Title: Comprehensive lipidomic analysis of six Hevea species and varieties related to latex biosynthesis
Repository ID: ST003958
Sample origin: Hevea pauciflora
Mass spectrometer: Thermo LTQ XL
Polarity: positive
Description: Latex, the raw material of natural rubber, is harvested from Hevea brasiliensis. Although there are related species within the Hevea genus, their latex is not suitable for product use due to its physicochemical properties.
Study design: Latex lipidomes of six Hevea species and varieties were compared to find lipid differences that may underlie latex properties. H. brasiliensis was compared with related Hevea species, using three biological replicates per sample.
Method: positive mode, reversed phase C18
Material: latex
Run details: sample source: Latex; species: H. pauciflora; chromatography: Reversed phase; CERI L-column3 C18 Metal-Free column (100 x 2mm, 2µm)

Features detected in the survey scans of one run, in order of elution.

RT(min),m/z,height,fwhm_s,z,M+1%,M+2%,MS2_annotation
12.97,340.3,1.2e4,16,-,-,-,
13.09,737.6,1.7e4,14,1,50,-,
13.34,715.2,1.6e4,53,-,-,-,
13.57,413.3,1.4e4,26,-,-,-,
13.73,739.5,1.1e4,11,-,-,-,
13.73,978.7,1.1e4,13,1,65,-,
13.88,371.1,1.0e4,43,1,20,-,
13.94,355.1,9.9e3,79,-,-,-,
13.94,546.5,8.8e3,25,1,47,-,
14.29,338.3,2.1e4,15,-,-,-,
14.29,761.5,1.1e4,17,1,40,-,
14.41,1006.7,2.7e4,13,1,83,-,
14.41,1034.7,2.0e4,15,1,65,-,
14.70,715.2,1.5e4,553,-,-,-,
14.84,934.6,1.1e5,15,1,65,21,
14.84,962.7,1.1e5,15,1,72,22,
14.84,955.6,3.8e4,15,1,53,19,
14.84,939.6,1.6e4,15,-,-,-,
14.91,599.4,1.8e4,19,-,-,-,
14.98,568.5,2.1e4,16,1,30,-,
15.05,697.2,1.0e4,441,-,-,-,
15.29,327.3,7.2e4,17,1,22,-,
15.29,765.6,1.1e4,18,1,61,-,
15.32,493.3,2.2e4,17,1,26,-,
15.32,829.6,1.3e4,17,1,53,-,
15.66,1019.6,7.4e4,15,1,53,-,
15.66,1014.6,5.2e4,19,1,74,18,
15.66,653.4,4.0e4,15,1,43,-,
15.66,673.5,1.1e4,16,-,-,-,
15.66,1035.6,1.1e4,12,-,-,-,
15.79,610.6,1.2e4,16,-,-,-,
15.86,679.5,4.6e4,14,1,47,-,
15.86,640.6,9.4e3,17,1,35,-,
16.01,355.1,9.2e3,211,-,-,-,
16.06,1226.8,1.6e4,15,1,86,30,
16.06,1254.8,1.2e4,13,1,77,-,
16.37,736.5,1.0e4,12,1,45,-,
16.40,1154.7,1.3e4,13,1,74,-,
16.40,1182.8,9.1e3,13,1,69,-,
16.55,1138.7,2.2e4,13,1,62,21,
16.55,1166.8,1.4e4,13,1,90,27,
16.74,355.3,6.5e4,15,1,15,-,
16.74,327.3,3.4e4,15,1,15,-,
16.74,521.4,2.9e4,15,1,30,-,
16.81,1208.8,1.0e4,15,1,88,-,
16.93,1210.8,1.4e4,19,-,-,-,
16.98,638.6,3.6e4,20,1,47,-,
17.05,681.5,3.0e4,12,-,-,-,
17.05,668.6,1.5e4,32,1,46,-,
17.05,993.6,9.7e3,20,-,-,-,
17.11,497.4,1.7e4,17,-,-,-,
17.11,609.3,1.6e4,17,-,-,-,
17.11,427.3,1.5e4,17,-,-,-,
17.11,1226.8,1.0e4,17,1,85,-,
17.18,371.1,1.2e4,96,-,-,-,
17.32,1210.8,2.4e5,16,1,76,-,
17.32,1238.8,1.4e5,16,1,85,-,
17.32,1231.7,3.4e4,16,1,90,-,
17.32,645.5,3.2e4,15,1,46,-,
17.32,1215.8,2.5e4,16,1,79,-,
17.32,683.4,8.9e3,21,-,-,-,
17.39,939.6,9.0e3,28,1,55,-,
17.51,965.6,2.5e4,19,1,53,23,
17.51,960.7,1.6e4,15,1,59,-,
17.76,764.6,3.6e4,19,1,45,-,
17.76,724.6,2.4e4,19,1,39,-,
17.76,742.6,1.1e4,18,1,54,-,
17.76,562.5,9.6e3,19,-,-,-,
17.90,617.5,1.3e4,15,-,-,-,
17.90,639.5,8.7e3,15,-,-,-,
17.95,586.4,4.1e4,12,1,38,-,
18.01,355.2,1.6e4,5,1,18,-,
18.09,355.3,3.3e4,12,1,9,-,
18.09,666.6,2.6e4,15,1,47,-,
18.09,383.3,1.4e4,15,1,22,-,
18.09,549.4,1.0e4,18,-,-,-,
18.23,995.6,9.9e3,15,1,78,-,
18.28,643.5,2.2e4,14,-,-,-,
18.28,665.5,1.3e4,18,-,-,-,
18.35,941.6,1.4e4,15,1,51,-,
18.46,1192.8,3.2e4,15,1,80,-,
18.46,1220.8,2.6e4,15,1,78,-,
18.60,1222.8,3.5e5,16,1,80,-,
18.60,711.5,1.5e5,20,1,43,9,
18.60,365.3,1.4e5,20,1,21,-,
18.67,674.5,3.8e5,20,1,27,4,
18.67,695.5,3.7e5,20,1,46,11,
18.67,291.2,2.2e5,20,1,19,-,C19H31O2+
18.67,1215.7,1.6e5,20,1,77,-,
18.67,1197.8,1.5e5,20,1,27,-,
18.67,1199.8,8.1e4,20,1,82,26,
18.67,719.6,6.2e4,20,1,30,-,
18.67,1208.8,1.7e4,16,1,92,-,
18.67,690.5,1.1e4,16,-,-,-,
18.74,967.6,3.6e4,20,1,59,21,
18.74,962.7,2.8e4,20,1,51,-,
18.80,1194.8,6.2e5,12,1,79,-,C73H108O12 [M+NH4]+
18.80,1222.8,3.2e5,16,-,-,-,
18.87,619.5,4.2e4,16,1,40,-,
18.87,641.5,4.1e4,16,1,37,-,
